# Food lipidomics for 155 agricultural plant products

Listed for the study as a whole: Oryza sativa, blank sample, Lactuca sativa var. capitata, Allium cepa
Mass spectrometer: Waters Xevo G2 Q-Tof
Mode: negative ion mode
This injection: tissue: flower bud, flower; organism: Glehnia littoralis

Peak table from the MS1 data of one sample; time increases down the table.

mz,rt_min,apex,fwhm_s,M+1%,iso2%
771.588,5.39,2.2e2,3,-,-
804.577,5.39,6.8e2,2,-,-
718.612,5.40,9.3e2,2,-,-
803.566,5.40,7.0e2,1,-,-
865.647,5.40,4.3e2,2,-,-
655.619,5.40,3.1e2,4,-,-
831.600,5.40,4.5e2,8,-,-
101.934,5.40,3.4e2,2,-,-
769.438,5.40,3.4e2,2,-,-
734.449,5.40,3.0e2,2,-,-
182.836,5.40,2.6e2,2,-,-
833.587,5.40,2.1e2,3,-,-
758.464,5.40,6.4e2,7,-,-
797.575,5.40,4.4e2,1,-,-
795.437,5.40,3.6e2,2,-,-
187.943,5.40,2.4e2,2,-,-
828.610,5.41,4.8e2,2,-,-
685.487,5.41,3.5e2,2,-,-
601.489,5.41,3.1e2,3,-,-
762.498,5.41,2.9e2,1,-,-
807.596,5.41,2.5e2,2,-,-
299.203,5.41,5.0e2,9,-,-
701.510,5.41,4.7e2,5,-,-
921.640,5.41,2.3e2,2,-,-
732.643,5.42,4.8e2,2,-,-
544.473,5.42,3.0e2,2,-,-
130.039,5.42,2.1e2,2,-,-
704.581,5.42,9.0e2,2,62,-
674.571,5.42,8.4e2,3,-,-
890.684,5.42,7.0e2,2,-,-
674.486,5.42,6.9e2,2,-,-
822.601,5.42,4.2e2,2,-,-
974.722,5.42,3.1e2,3,-,-
858.624,5.43,7.9e2,6,-,-
197.808,5.43,7.5e2,2,-,-
804.580,5.43,5.5e2,4,-,-
986.672,5.43,4.9e2,2,-,-
761.482,5.43,9.1e2,2,-,-
191.024,5.43,3.4e2,1,-,-
772.587,5.43,3.3e2,2,-,-
924.635,5.43,2.3e2,3,-,-
802.558,5.43,8.2e2,14,-,-
828.580,5.43,7.5e2,4,-,-
769.573,5.43,6.7e2,2,-,-
142.883,5.43,4.7e2,3,-,-
733.644,5.43,3.9e2,2,-,-
735.480,5.43,2.8e2,2,-,-
159.976,5.43,2.5e2,2,-,-
734.594,5.44,8.7e2,3,-,-
764.571,5.44,7.6e2,5,-,-
732.630,5.44,6.8e2,3,-,-
675.571,5.44,5.6e2,4,-,-
602.484,5.44,2.4e2,2,-,-
785.618,5.44,2.1e2,3,-,-
693.451,5.44,6.6e2,5,-,-
698.635,5.44,5.5e2,2,-,-
751.626,5.44,4.3e2,1,-,-
1544.113,5.44,2.2e2,2,-,-
485.286,5.44,2.1e2,3,-,-
769.446,5.45,5.0e2,2,-,-
830.583,5.45,4.5e2,4,-,-
860.646,5.45,3.8e2,7,-,-
136.050,5.45,2.3e2,2,-,-
887.659,5.45,2.2e2,4,-,-
803.583,5.45,4.9e2,3,-,-
320.718,5.45,4.4e2,7,-,-
726.630,5.45,2.7e2,3,-,-
801.595,5.45,2.6e2,2,-,-
784.591,5.46,8.4e2,4,-,-
636.597,5.46,4.5e2,3,-,-
714.619,5.46,4.3e2,3,-,-
655.508,5.46,6.3e2,5,-,-
144.881,5.46,4.9e2,11,-,-
974.736,5.46,4.2e2,4,65,-
844.594,5.46,3.6e2,4,-,-
191.018,5.46,2.7e2,3,-,-
669.451,5.47,4.3e2,3,-,-
527.403,5.48,6.5e2,4,-,-
111.009,5.48,2.8e2,7,-,-
493.462,5.48,2.6e2,3,-,-
799.427,5.48,2.2e2,3,-,-
606.505,5.49,7.0e2,4,-,-
795.441,5.49,4.6e2,4,-,-
320.713,5.49,4.0e2,3,-,-
860.635,5.49,3.7e2,5,-,-
873.631,5.49,5.7e2,3,-,-
735.469,5.49,2.8e2,4,-,-
719.450,5.50,5.1e2,3,-,-
996.578,5.50,3.8e2,3,-,-
765.481,5.50,2.5e2,6,-,-
109.040,5.51,9.1e2,16,-,-
322.718,5.51,5.6e2,20,-,-
552.426,5.51,3.4e2,9,-,-
746.618,5.51,2.9e2,4,-,-
856.687,5.52,5.6e2,3,-,-
929.507,5.54,4.1e2,5,-,-
956.539,5.54,3.4e2,8,-,-
1426.986,5.55,7.6e2,6,-,-
954.531,5.55,4.4e2,6,-,-
182.836,5.55,4.3e2,7,-,-
658.512,5.55,3.8e2,11,-,-
134.895,5.59,6.7e2,6,-,-
1204.925,5.59,5.9e2,8,-,-
1231.933,5.59,5.5e2,6,99,-
678.376,5.59,4.0e2,5,-,-
712.296,5.59,3.9e2,6,-,-
1205.943,5.61,5.7e2,6,-,-
651.376,5.61,4.4e2,6,-,-
694.449,5.61,4.2e2,9,-,-
300.203,5.61,2.3e2,10,-,-
707.601,5.63,6.4e2,3,-,-
767.480,5.63,3.2e2,8,-,-
197.802,5.64,5.0e2,2,-,-
830.588,5.64,4.5e2,11,-,-
561.489,5.64,4.3e2,4,-,-
669.452,5.64,4.2e2,9,-,-
856.601,5.64,3.7e2,11,-,-
562.500,5.65,2.4e2,5,-,-
142.882,5.66,3.6e2,11,-,-
489.437,5.66,3.0e2,5,-,-
779.583,5.67,7.5e2,6,-,-
182.833,5.67,5.9e2,6,-,-
771.402,5.67,3.9e2,5,-,-
770.626,5.67,3.5e2,6,-,-
148.050,5.67,2.6e2,6,-,-
650.609,5.69,6.2e2,5,-,-
130.040,5.69,6.1e2,6,-,-
766.630,5.69,3.5e2,5,-,-
324.717,5.69,2.2e2,13,-,-
810.597,5.70,8.3e2,6,-,-
1076.659,5.72,2.8e2,3,-,-
588.506,5.73,7.5e2,2,-,-
322.712,5.73,4.0e2,13,-,-
811.597,5.73,6.1e2,5,-,-
876.618,5.73,5.9e2,2,-,-
688.597,5.73,3.4e2,1,-,-
127.053,5.73,3.1e2,2,-,-
816.510,5.73,3.0e2,4,-,-
903.636,5.73,2.4e2,3,-,-
123.056,5.73,3.0e2,5,-,-
148.054,5.73,2.4e2,12,-,-
978.746,5.74,8.6e2,6,29,-
674.482,5.74,6.5e2,9,-,-
575.469,5.74,5.1e2,2,-,-
529.466,5.74,3.6e2,2,-,-
669.456,5.74,2.8e2,6,-,-
884.648,5.74,6.5e2,8,-,-
906.687,5.75,8.6e2,3,-,-
698.626,5.75,5.8e2,2,-,-
856.632,5.75,3.8e2,3,-,-
968.673,5.75,2.4e2,4,-,-
933.699,5.76,6.5e2,5,-,-
824.626,5.76,5.6e2,7,-,-
888.664,5.76,2.9e2,3,-,-
907.684,5.77,8.1e2,5,81,-
197.808,5.77,3.9e2,4,-,-
910.603,5.77,2.8e2,4,-,-
299.201,5.77,6.2e2,13,-,-
693.461,5.77,4.8e2,3,-,-
903.658,5.77,3.6e2,5,-,-
696.474,5.78,9.1e2,7,-,-
934.703,5.78,5.2e2,4,-,-
859.637,5.80,6.4e2,6,-,-
913.539,5.80,2.6e2,6,-,-
685.482,5.80,2.2e2,7,-,-
875.618,5.81,3.6e2,5,-,-
769.431,5.82,3.0e2,4,-,-
1487.124,5.82,2.7e2,5,-,-
872.621,5.83,6.8e2,6,-,-
581.435,5.83,2.6e2,4,-,-
674.494,5.84,6.8e2,6,-,-
898.649,5.84,6.2e2,3,-,-
856.614,5.84,2.9e2,3,-,-
613.445,5.84,2.3e2,8,-,-
571.478,5.85,9.4e2,4,-,-
102.935,5.85,2.1e2,4,-,-
707.451,5.86,5.9e2,4,-,-
804.569,5.86,3.9e2,8,-,-
1028.766,5.87,3.6e2,3,-,-
847.625,5.88,8.6e2,2,47,-
144.879,5.88,6.3e2,8,-,-
901.712,5.88,4.1e2,3,-,-
717.631,5.88,2.1e2,6,-,-
299.201,5.89,7.0e2,2,-,-
322.714,5.89,2.7e2,6,-,-
780.612,5.90,8.8e2,7,-,-
802.562,5.90,4.7e2,3,-,-
856.630,5.90,3.3e2,2,-,-
195.817,5.90,2.9e2,9,-,-
300.208,5.90,2.3e2,3,-,-
713.637,5.91,4.0e2,4,-,-
101.936,5.91,3.8e2,3,-,-
734.456,5.91,2.2e2,17,-,-
532.444,5.92,4.1e2,6,-,-
797.464,5.92,2.6e2,4,-,-
793.453,5.92,2.2e2,6,-,-
798.603,5.92,2.8e2,2,-,-
854.612,5.93,6.2e2,5,-,-
779.611,5.93,3.8e2,3,-,-
700.494,5.95,7.8e2,7,-,-
695.639,5.95,7.1e2,5,-,-
895.657,5.95,5.1e2,5,-,-
830.595,5.95,3.4e2,6,-,-
733.612,5.95,2.6e2,5,-,-
870.618,5.96,6.3e2,6,-,-
856.607,5.96,5.3e2,5,-,-
195.812,5.97,3.0e2,3,-,-
797.416,5.97,2.4e2,7,-,-
978.753,6.00,9.0e2,7,81,-
897.684,6.00,4.0e2,4,-,-
795.443,6.00,2.7e2,6,-,-
836.631,6.00,2.6e2,2,-,-
1499.104,6.00,2.1e2,4,-,-
835.613,6.01,5.1e2,6,-,-
142.883,6.01,4.0e2,5,-,-
895.626,6.02,5.6e2,5,-,-
191.019,6.02,3.8e2,15,-,-
765.616,6.02,3.8e2,15,-,-
580.463,6.03,7.2e2,8,-,-
911.607,6.03,4.1e2,4,-,-
693.452,6.03,4.0e2,21,-,-
843.595,6.03,2.6e2,10,-,-
581.467,6.05,7.5e2,4,-,-
678.448,6.05,5.8e2,8,-,-
602.488,6.05,2.4e2,9,-,-
703.340,6.07,2.8e2,6,-,-
804.582,6.07,2.1e2,5,-,-
596.458,6.09,8.5e2,7,-,-
737.314,6.09,6.4e2,5,57,-
1004.768,6.12,6.4e2,11,-,-
123.055,6.14,3.4e2,8,-,-
715.639,6.14,3.4e2,3,-,-
759.465,6.14,3.2e2,7,-,-
701.502,6.14,3.2e2,11,-,-
731.641,6.14,2.9e2,4,-,-
764.611,6.15,4.5e2,8,-,-
743.646,6.15,4.0e2,6,-,-
1009.728,6.16,4.3e2,6,-,-
320.718,6.16,3.0e2,8,-,-
889.662,6.16,2.9e2,7,-,-
1005.769,6.16,2.4e2,13,-,-
873.682,6.18,5.4e2,5,77,-
870.622,6.18,4.0e2,12,-,-
1513.144,6.18,3.9e2,3,52,-
870.551,6.18,3.0e2,5,-,-
838.615,6.19,4.3e2,4,-,-
762.598,6.19,2.3e2,8,-,-
741.632,6.20,8.0e2,4,45,-
746.623,6.20,7.6e2,5,-,-
299.205,6.20,7.6e2,12,-,-
771.651,6.21,9.4e2,5,70,-
898.680,6.22,7.6e2,2,-,-
762.482,6.23,2.7e2,3,-,-
517.467,6.24,9.1e2,4,-,-
701.502,6.24,4.9e2,5,-,-
130.041,6.24,2.7e2,3,-,-
875.648,6.25,8.0e2,6,-,-
219.851,6.25,3.5e2,3,-,-
903.673,6.25,6.6e2,3,-,-
106.042,6.25,2.0e2,2,-,-
802.559,6.26,3.2e2,4,-,-
795.452,6.27,6.0e2,4,-,-
916.678,6.27,5.9e2,3,-,-
869.566,6.27,3.2e2,6,-,-
322.717,6.27,4.4e2,4,-,-
871.667,6.27,3.9e2,4,-,-
888.695,6.27,3.4e2,3,-,-
107.024,6.27,2.6e2,2,-,-
980.771,6.28,6.0e2,2,-,-
760.470,6.28,4.8e2,7,-,-
769.422,6.28,4.3e2,3,-,-
871.650,6.28,3.3e2,4,-,-
693.456,6.28,2.4e2,1,-,-
897.682,6.28,5.8e2,1,-,-
842.588,6.28,3.0e2,2,-,-
134.037,6.28,2.6e2,4,-,-
144.879,6.28,6.2e2,6,-,-
931.675,6.28,6.1e2,1,-,-
900.678,6.28,5.6e2,3,34,-
802.570,6.28,4.0e2,4,-,-
916.688,6.28,3.6e2,4,-,-
1035.760,6.28,2.5e2,5,-,-
843.584,6.29,4.5e2,2,-,-
900.663,6.29,4.2e2,3,-,-
803.567,6.29,3.9e2,2,-,-
904.665,6.30,5.0e2,4,35,-
674.477,6.31,6.5e2,9,-,-
842.655,6.31,6.1e2,4,-,-
903.909,6.31,3.3e2,2,-,-
798.411,6.32,3.1e2,3,-,-
956.718,6.32,2.9e2,4,-,-
830.594,6.32,2.5e2,4,-,-
299.203,6.33,4.2e2,6,-,-
758.454,6.33,3.8e2,8,-,-
532.485,6.33,3.5e2,5,-,-
733.470,6.33,2.5e2,3,-,-
727.534,6.34,3.4e2,6,-,-
931.672,6.35,6.4e2,5,-,-
871.635,6.35,3.6e2,3,-,-
121.043,6.35,2.1e2,3,-,-
828.654,6.36,7.8e2,4,-,-
829.646,6.36,5.7e2,6,-,-
985.734,6.37,8.2e2,6,-,-
773.659,6.37,7.7e2,5,-,-
746.643,6.37,5.7e2,4,-,-
717.640,6.37,5.1e2,3,-,-
219.847,6.37,3.7e2,4,-,-
106.039,6.37,2.4e2,6,-,-
199.805,6.38,4.6e2,2,-,-
743.653,6.38,6.6e2,3,-,-
716.633,6.38,5.3e2,5,-,-
757.659,6.38,4.2e2,3,-,-
320.717,6.38,3.4e2,7,-,-
693.443,6.38,3.3e2,4,-,-
199.810,6.38,2.4e2,5,-,-
774.673,6.39,5.4e2,1,-,-
159.977,6.39,4.3e2,3,-,-
911.694,6.39,7.8e2,3,67,28
904.663,6.39,6.4e2,3,-,-
760.483,6.39,3.9e2,3,-,-
870.644,6.39,3.2e2,4,-,-
727.662,6.40,7.2e2,4,-,-
1083.769,6.40,6.5e2,2,-,-
144.923,6.40,4.9e2,2,-,-
711.556,6.40,4.0e2,1,-,-
182.839,6.40,2.5e2,2,-,-
874.684,6.40,6.8e2,3,-,-
736.473,6.40,3.5e2,2,-,-
826.582,6.40,3.0e2,1,-,-
929.693,6.40,2.7e2,2,-,-
852.638,6.41,7.4e2,1,-,-
728.633,6.41,9.1e2,5,-,-
1006.770,6.41,7.4e2,3,-,-
760.470,6.41,2.6e2,2,-,-
136.893,6.41,2.0e2,2,-,-
740.663,6.42,2.3e2,3,-,-
782.457,6.42,3.4e2,3,-,-
560.482,6.43,5.4e2,2,-,-
1005.753,6.43,5.1e2,3,-,-
1443.933,6.43,4.7e2,2,-,-
900.714,6.43,4.0e2,3,-,-
701.514,6.43,3.8e2,2,-,-
825.577,6.43,3.0e2,4,-,-
769.412,6.43,2.9e2,2,-,-
931.689,6.43,2.8e2,4,-,-
873.683,6.43,9.3e2,6,-,-
729.634,6.43,7.5e2,2,69,29
199.804,6.43,5.7e2,2,-,-
197.808,6.43,5.4e2,10,-,-
101.935,6.43,5.0e2,2,-,-
916.694,6.43,4.1e2,2,-,-
906.664,6.43,3.8e2,2,-,-
322.716,6.44,3.0e2,2,-,-
854.655,6.44,6.3e2,2,-,-
144.885,6.44,5.2e2,4,-,-
949.589,6.44,4.8e2,2,-,-
762.501,6.44,3.1e2,2,-,-
932.676,6.44,2.0e2,3,-,-
559.477,6.45,5.8e2,3,-,-
195.813,6.45,5.5e2,3,-,-
758.449,6.45,5.0e2,2,-,-
1012.760,6.45,4.1e2,6,-,-
828.571,6.45,3.5e2,2,-,-
976.744,6.45,2.6e2,2,-,-
986.745,6.46,5.2e2,1,-,-
950.594,6.46,4.6e2,2,-,-
693.447,6.46,3.9e2,3,-,-
1011.759,6.46,6.2e2,4,-,-
299.200,6.46,6.2e2,6,-,-
827.607,6.46,3.7e2,2,-,-
914.672,6.47,9.1e2,2,-,-
1444.942,6.47,8.8e2,3,-,-
674.487,6.47,7.5e2,4,-,-
199.808,6.47,4.5e2,2,-,-
899.710,6.47,4.0e2,2,-,-
766.626,6.47,2.1e2,2,-,-
756.440,6.48,4.8e2,3,-,-
762.490,6.48,3.0e2,3,-,-
134.895,6.48,2.2e2,1,-,-
854.654,6.48,6.8e2,1,-,-
701.512,6.48,5.3e2,2,-,-
559.483,6.48,5.1e2,2,-,-
760.484,6.48,4.1e2,2,-,-
324.713,6.48,3.1e2,3,-,-
559.470,6.48,3.9e2,2,-,-
134.038,6.49,4.7e2,1,-,-
320.714,6.49,2.9e2,5,-,-
734.462,6.49,3.9e2,9,-,-
838.633,6.50,5.0e2,2,-,-
842.579,6.50,3.3e2,3,-,-
101.935,6.50,3.1e2,3,-,-
221.848,6.50,2.2e2,2,-,-
618.517,6.50,9.4e2,3,-,-
847.646,6.50,3.4e2,2,-,-
191.017,6.50,3.1e2,1,-,-
799.429,6.50,2.9e2,2,-,-
764.613,6.50,2.4e2,2,-,-
758.461,6.51,6.4e2,3,-,-
1443.965,6.51,4.3e2,2,-,-
322.720,6.51,4.2e2,3,-,-
